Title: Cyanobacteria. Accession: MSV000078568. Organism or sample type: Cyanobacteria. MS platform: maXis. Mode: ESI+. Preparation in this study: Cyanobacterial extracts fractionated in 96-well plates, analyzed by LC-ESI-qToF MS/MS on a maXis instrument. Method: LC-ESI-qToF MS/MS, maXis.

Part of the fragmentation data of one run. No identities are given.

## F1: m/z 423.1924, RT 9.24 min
200.0049 43
251.1117 38
281.1328 45
288.9218 50
339.6619 41
384.7407 41
404.7817 100
405.2890 53
421.2390 41
421.4010 41

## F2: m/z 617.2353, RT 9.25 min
111.0555 76
171.1186 100
218.1022 84
278.0979 100
361.2713 79
463.1663 81
553.6882 84
598.5566 79
614.4864 83
615.5218 98

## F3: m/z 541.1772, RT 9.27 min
215.1150 82
313.2823 93
346.2444 87
383.2422 85
435.2397 83
445.2358 100
495.2387 87
497.1538 93
524.9086 83
539.3417 91

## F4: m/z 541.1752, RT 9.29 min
229.1515 49
290.2314 56
497.7707 50
529.0613 55
529.3176 54
537.5357 54
538.5316 68
538.6735 100
538.9948 50
539.3470 94

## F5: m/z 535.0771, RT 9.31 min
435.2535 19
447.2140 16
448.2085 14
449.2244 16
489.2548 11
506.2274 12
518.4851 11
519.4985 13
533.2536 100
533.4404 20

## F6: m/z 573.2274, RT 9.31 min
133.1115 69
199.1162 66
252.8773 68
293.1674 63
312.3132 63
495.5519 68
525.3450 100
528.4651 65
570.3599 65
570.4659 66

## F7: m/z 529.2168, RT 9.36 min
95.0862 52
282.2786 63
308.8907 65
368.1390 56
495.3447 60
526.3519 65
526.4610 53
526.5185 100
527.3796 57
527.4560 86

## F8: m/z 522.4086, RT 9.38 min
142.9375 100
147.0874 33
270.3154 66
299.1337 36
431.2504 33
506.4861 35
507.4339 37
508.5081 38
519.4590 38
520.5910 76

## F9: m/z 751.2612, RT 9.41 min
226.9456 7
469.2714 7
523.3250 7
653.3149 7
693.3568 13
709.3790 100
710.3817 51
711.3793 45
712.3849 26
749.4949 7

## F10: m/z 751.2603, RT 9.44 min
469.2849 6
523.3218 12
693.3521 9
709.3796 100
710.3815 38
711.3817 43
712.3795 36
713.3893 14
747.6249 7
749.5372 9

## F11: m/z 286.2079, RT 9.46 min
72.0142 21
105.0690 21
152.1159 21
207.0625 23
219.1555 22
244.8970 24
263.0379 23
284.1638 23
284.2957 100
284.3337 32

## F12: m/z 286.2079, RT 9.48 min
65.9157 14
105.0710 15
127.1482 11
164.1508 11
208.8273 12
215.0473 10
217.0804 13
243.1497 14
257.2091 11
284.2934 100

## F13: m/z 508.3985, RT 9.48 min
121.0652 75
184.9628 84
186.0850 93
216.9983 75
227.9868 100
281.2859 70
282.2774 97
331.1659 82
371.2436 80
506.8727 89

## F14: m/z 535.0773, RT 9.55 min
262.2514 19
447.2200 21
474.2385 12
505.2582 21
506.2292 14
507.2706 28
508.3041 13
518.4875 31
519.5065 14
533.2512 100

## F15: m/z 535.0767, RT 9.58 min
264.2716 55
435.2576 52
446.2498 42
447.2177 48
448.2180 51
461.2381 45
508.2815 39
518.4915 66
519.5035 44
533.2570 100

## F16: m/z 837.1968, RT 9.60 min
226.9529 100
423.2348 95
466.5215 36
566.8906 52
702.8560 40
833.5695 34
833.6295 34
834.3879 46
834.5555 33
835.4809 34

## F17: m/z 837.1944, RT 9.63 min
226.9515 66
423.2361 100
424.2406 32
425.2460 20
430.9130 27
566.8896 23
634.8712 20
702.8585 24
819.5267 22
834.5449 40

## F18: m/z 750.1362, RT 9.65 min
495.4073 4
709.3808 100
710.3840 46
711.3794 45
712.3831 17
713.3851 7
747.5250 15
748.5233 7
748.5909 4
748.6110 4

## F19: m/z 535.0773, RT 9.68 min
262.2554 93
416.4281 56
435.2583 58
447.2281 58
495.3314 39
507.2749 71
518.4916 48
532.2379 43
532.4650 45
533.2545 100

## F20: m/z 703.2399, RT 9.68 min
121.0698 35
201.1577 32
221.0779 32
226.9531 85
313.2716 51
362.9247 41
430.9092 100
466.5513 36
512.7646 33
701.5685 39

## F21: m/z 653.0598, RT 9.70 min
226.9545 71
407.2152 52
465.2335 82
503.2362 50
549.2802 73
566.2815 92
620.4079 100
620.9079 67
635.2784 50
651.5411 54

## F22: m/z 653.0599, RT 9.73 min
422.2386 69
465.2206 34
502.2321 32
503.2436 42
549.2875 54
551.2788 35
566.2869 100
576.2613 29
593.2705 55
650.5179 30

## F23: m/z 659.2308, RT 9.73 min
184.8928 54
226.9495 56
375.1944 55
466.2984 55
501.2129 55
604.3943 59
640.3802 64
641.5995 59
656.3094 55
657.3711 100

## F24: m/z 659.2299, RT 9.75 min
167.0682 41
168.0652 43
226.9550 41
301.7383 56
312.3000 52
323.3046 47
348.1096 41
374.3318 47
408.6957 43
657.3616 100

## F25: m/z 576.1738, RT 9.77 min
226.9550 29
262.2487 32
344.3109 27
442.8636 30
556.5170 27
562.5221 100
562.5547 43
565.8997 28
566.9122 41
574.4066 36

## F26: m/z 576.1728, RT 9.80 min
95.0865 42
180.0065 43
226.9641 40
544.4998 55
562.5222 46
573.4328 84
573.9017 100
574.3226 41
574.4124 56
574.5058 63

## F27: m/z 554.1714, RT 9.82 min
385.7396 92
519.3629 74
529.3839 62
550.7214 77
551.3682 79
551.4977 63
551.9000 100
552.3563 65
552.3935 78
552.4603 65

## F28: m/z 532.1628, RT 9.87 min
262.2541 69
499.3543 71
507.2715 69
518.4854 90
521.8658 92
522.3707 85
529.3785 90
529.5252 56
529.8853 77
530.3818 100

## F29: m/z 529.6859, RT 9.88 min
177.1161 50
242.2490 59
266.2835 71
284.2898 55
509.5032 100
521.3714 90
521.8754 57
526.5164 77
527.3927 74
527.5275 72

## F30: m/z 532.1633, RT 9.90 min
254.1468 64
276.1649 54
395.7270 52
452.0203 62
518.4949 50
521.3659 80
521.8795 82
529.3929 59
529.8751 63
530.3817 100
